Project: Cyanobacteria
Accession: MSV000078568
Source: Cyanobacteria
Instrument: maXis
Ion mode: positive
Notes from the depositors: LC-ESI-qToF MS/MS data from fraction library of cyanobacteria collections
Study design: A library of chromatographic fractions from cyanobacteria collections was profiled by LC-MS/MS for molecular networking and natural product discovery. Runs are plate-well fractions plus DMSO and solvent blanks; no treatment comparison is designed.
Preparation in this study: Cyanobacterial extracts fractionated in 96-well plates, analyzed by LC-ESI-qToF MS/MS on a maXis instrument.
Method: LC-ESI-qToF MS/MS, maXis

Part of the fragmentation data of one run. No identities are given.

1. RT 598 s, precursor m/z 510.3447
{"peak_mz": [153.0658,226.9489,268.2913,350.7351,373.2097,410.4690,427.2214,442.8716,481.7840,499.3487,508.3698,508.5251,508.5828,510.3432],
 "RelativeIntensity": [9,8,7,9,8,9,8,6,9,8,10,6,12,100]}

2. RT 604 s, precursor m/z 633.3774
{"peak_mz": [362.9298,459.2188,460.2306,473.2285,486.2093,503.2448,549.2849,559.2682,560.2728,587.2681,591.2949,619.2887,620.2911,633.3796],
 "RelativeIntensity": [24,9,9,13,20,9,11,100,18,31,9,57,9,12]}

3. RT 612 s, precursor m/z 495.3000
{"peak_mz": [132.0012,156.9934,168.0596,207.0955,226.9519,288.9243,289.2999,414.2598,428.0278,440.2234,472.7875,492.5637,493.2840,495.3004],
 "RelativeIntensity": [5,4,4,4,13,5,4,7,4,5,5,5,4,100]}

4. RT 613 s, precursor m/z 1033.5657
{"peak_mz": [158.9653,226.9514,347.8373,409.1754,446.2278,497.2126,643.2913,644.2919,645.2856,646.2944,660.2823,699.2222,968.2225,980.7603],
 "RelativeIntensity": [6,13,5,5,6,7,100,57,11,6,6,6,6,5]}

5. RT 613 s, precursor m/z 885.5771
{"peak_mz": [226.9532,263.0682,321.8782,410.4671,413.2661,494.6508,495.3003,496.3038,497.3064,550.1890,708.6797,842.7216,880.4766,885.5681],
 "RelativeIntensity": [7,6,6,8,28,6,100,24,10,6,5,6,6,15]}

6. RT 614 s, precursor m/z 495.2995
{"peak_mz": [158.9668,220.9327,226.9525,288.9245,294.9366,337.8033,360.3288,381.2928,421.2977,471.8189,487.7963,492.5580,493.3563,495.3005],
 "RelativeIntensity": [8,4,20,3,6,4,5,4,3,4,3,6,4,100]}

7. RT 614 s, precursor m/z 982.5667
{"peak_mz": [226.9509,287.0862,306.9040,318.1720,413.2844,513.3155,514.3185,544.3354,638.3561,643.2885,644.2894,808.4473,809.4509,982.5680],
 "RelativeIntensity": [14,9,6,5,7,28,10,23,13,100,47,18,13,48]}

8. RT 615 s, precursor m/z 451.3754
{"peak_mz": [142.1190,178.9883,194.9292,198.0398,259.0260,381.3018,381.3350,413.2640,430.3974,448.3448,448.4287,449.3702,451.3748],
 "RelativeIntensity": [6,8,6,7,7,4,6,15,7,8,9,10,100]}

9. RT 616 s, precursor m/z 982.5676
{"peak_mz": [226.9493,289.0967,317.2137,360.3454,430.9032,513.3124,544.3320,643.2847,644.2929,645.2899,646.3012,808.4398,809.4569,982.5618],
 "RelativeIntensity": [14,7,9,8,7,9,10,100,59,21,9,10,9,32]}

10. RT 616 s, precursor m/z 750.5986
{"peak_mz": [226.9546,291.1882,301.1397,351.2402,362.9229,385.2406,393.0996,404.2247,413.2640,414.2692,415.2705,467.1824,678.4636,741.8065],
 "RelativeIntensity": [11,16,30,10,16,15,11,13,100,52,19,10,11,10]}

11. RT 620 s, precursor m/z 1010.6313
{"peak_mz": [129.0612,224.0766,226.9558,232.9153,245.9410,275.0984,458.0223,643.2953,673.2979,674.3021,675.3074,700.2281,980.9104,1008.5609],
 "RelativeIntensity": [5,5,11,5,5,4,5,7,100,44,11,4,5,5]}

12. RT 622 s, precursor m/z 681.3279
{"peak_mz": [493.2594,521.2900,522.2921,565.2809,566.2842,575.2621,576.2687,579.2955,580.3004,593.3090,594.3185,595.3210,635.2840,681.3282],
 "RelativeIntensity": [9,7,3,8,5,2,4,6,3,8,23,10,4,100]}

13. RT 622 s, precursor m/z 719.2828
{"peak_mz": [158.9657,222.0909,226.9520,243.9413,362.9251,430.9087,466.5380,498.9098,514.8388,625.6256,630.2324,632.3091,642.5145,719.2819],
 "RelativeIntensity": [9,9,15,9,10,14,9,9,9,11,11,9,10,100]}

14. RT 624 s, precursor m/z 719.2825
{"peak_mz": [158.9625,184.0757,226.9483,252.8814,331.0885,379.9227,430.9107,444.8676,506.2278,583.7870,586.8350,594.3416,659.2665,719.2878],
 "RelativeIntensity": [11,7,11,7,7,7,10,7,7,8,8,8,8,100]}

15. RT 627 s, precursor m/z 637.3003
{"peak_mz": [158.9615,226.9562,362.9322,430.9114,515.2457,559.2727,560.2927,561.2853,562.2863,563.3064,575.2869,620.2960,635.3225,637.3081],
 "RelativeIntensity": [15,15,39,15,11,13,15,38,30,13,10,12,100,53]}

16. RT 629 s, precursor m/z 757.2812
{"peak_mz": [158.9640,226.9505,470.2460,579.3035,598.2606,601.2794,602.2866,630.2698,657.2693,689.2966,690.2983,691.2829,711.2712,712.3177],
 "RelativeIntensity": [14,20,10,10,20,25,12,15,16,100,47,12,24,10]}

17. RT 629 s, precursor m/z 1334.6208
{"peak_mz": [549.2808,607.2875,609.3044,635.2899,636.2817,667.3122,668.3151,669.3160],
 "RelativeIntensity": [8,5,4,4,6,100,65,11]}

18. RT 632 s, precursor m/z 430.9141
{"peak_mz": [81.9308,145.1017,158.9660,226.9510,294.9346,428.3065,429.3726],
 "RelativeIntensity": [4,5,7,91,5,4,100]}

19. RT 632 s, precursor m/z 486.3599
{"peak_mz": [208.0574,219.0640,226.9473,380.2164,429.2312,431.2722,468.3581,483.3488,484.3329,484.5466,486.3625],
 "RelativeIntensity": [97,46,24,54,32,20,36,21,35,28,100]}

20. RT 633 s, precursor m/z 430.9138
{"peak_mz": [158.9656,175.1115,177.1453,184.8846,201.1631,226.9505,227.9575,231.2113,320.8738,332.3094,362.9216,364.9507,428.3039,429.3718],
 "RelativeIntensity": [22,7,6,7,9,76,5,6,5,6,9,5,6,100]}

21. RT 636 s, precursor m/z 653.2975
{"peak_mz": [521.2508,570.2643,570.7731,571.2755,575.2636,584.7695,601.2855,614.2755,614.7786,615.2710,644.2852,644.7991,651.3135,653.2936],
 "RelativeIntensity": [14,15,23,19,14,12,21,16,11,11,18,19,15,100]}

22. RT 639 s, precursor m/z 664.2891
{"peak_mz": [362.9268,549.2868,550.2894,559.2639,560.2683,575.2571,593.2760,594.2814,607.2831,608.2950,609.3009,612.4426,635.2885,648.4136],
 "RelativeIntensity": [24,24,17,40,19,19,100,53,17,47,17,18,61,17]}

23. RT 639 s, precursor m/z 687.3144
{"peak_mz": [226.9511,509.1917,527.2031,528.2014,541.2234,542.2220,598.2519,599.2543,600.2649,642.2787,643.2867,644.2928,683.3285,687.3141],
 "RelativeIntensity": [8,7,15,7,6,12,5,9,6,17,16,9,6,100]}

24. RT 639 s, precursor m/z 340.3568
{"peak_mz": [127.1126,151.1510,184.8970,200.9803,268.8846,273.9439,274.1218,338.3362,340.3549],
 "RelativeIntensity": [5,7,6,7,6,6,6,15,100]}

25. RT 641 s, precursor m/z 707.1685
{"peak_mz": [158.9690,226.9505,422.1189,429.1237,430.9205,446.9049,589.2758,616.2938,625.2369,664.8674,703.3088,704.3110,705.4635,707.1676],
 "RelativeIntensity": [13,18,6,6,7,7,7,6,8,6,8,11,9,100]}

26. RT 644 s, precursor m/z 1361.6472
{"peak_mz": [226.9500,549.2855,621.3040,635.2904,680.3182,681.3289,682.3327,683.3311,684.3426,703.3102],
 "RelativeIntensity": [5,7,5,8,5,100,36,14,7,7]}

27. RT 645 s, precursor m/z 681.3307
{"peak_mz": [503.2440,504.2476,549.2854,550.2885,575.2645,593.2761,594.2795,595.2791,607.2907,635.2853,636.2896,681.3300],
 "RelativeIntensity": [17,5,15,5,2,54,20,3,3,8,3,100]}

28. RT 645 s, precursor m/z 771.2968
{"peak_mz": [158.9646,226.9498,362.9235,498.8995,586.2621,588.2758,615.2948,616.2982,643.2880,703.3111,704.3176,705.3126,725.2889,726.2863],
 "RelativeIntensity": [12,50,22,26,10,10,18,13,11,100,29,24,22,20]}

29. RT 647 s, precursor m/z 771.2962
{"peak_mz": [158.9650,226.9507,362.9290,430.9113,498.8989,566.8964,588.2711,616.2949,634.8801,657.2732,703.3044,704.3132,725.2882,726.3247],
 "RelativeIntensity": [39,100,27,37,30,27,13,14,13,31,98,22,21,20]}

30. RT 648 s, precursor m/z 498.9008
{"peak_mz": [133.0854,158.9657,195.0632,203.1056,226.9527,227.9538,294.9395,362.9245,388.8500,430.9191,495.5627,496.3119,496.5773,497.3339],
 "RelativeIntensity": [5,11,9,5,100,7,11,14,8,6,5,5,8,7]}
